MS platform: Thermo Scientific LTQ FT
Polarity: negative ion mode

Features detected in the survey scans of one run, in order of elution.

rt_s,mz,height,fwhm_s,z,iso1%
953,515.142,2.0e4,70,-,-
953,353.088,1.1e4,13,1,16
953,439.123,1.0e4,11,1,19
956,543.194,1.7e4,14,1,25
956,451.219,1.1e4,16,1,21
956,611.182,4.7e3,14,-,-
960,850.302,1.1e4,14,1,39
960,896.308,7.8e3,12,1,49
960,516.145,5.1e3,65,-,-
963,339.130,1.6e4,17,1,12
963,403.162,6.2e3,14,1,18
965,804.297,1.0e4,12,1,36
965,529.158,6.4e3,12,-,-
965,415.126,4.8e3,15,1,15
968,595.263,1.5e4,13,1,24
968,963.268,1.1e4,13,1,36
968,329.125,6.6e3,17,-,-
968,327.109,5.7e3,49,-,-
978,539.161,8.9e3,17,1,17
978,645.138,6.6e3,15,1,28
980,365.019,2.6e4,20,1,14
980,716.189,2.1e4,12,1,32
980,387.001,6.5e3,17,-,-
982,507.119,5.3e3,12,-,-
985,491.142,3.0e4,12,1,21
985,411.128,1.2e4,12,1,16
987,757.223,5.3e3,13,1,34
990,417.141,9.6e3,35,1,17
990,403.162,7.9e3,13,1,21
993,337.115,5.2e3,17,-,-
995,361.151,7.9e3,12,-,-
998,557.246,5.7e3,14,-,-
1002,579.169,1.2e4,13,1,22
1004,663.164,2.8e4,13,1,29
1004,887.395,2.4e4,10,1,47
1004,792.305,1.3e4,13,1,36
1004,685.146,1.2e4,13,1,35
1004,479.170,1.0e4,13,1,22
1004,909.377,9.8e3,10,1,40
1004,573.151,8.2e3,13,1,23
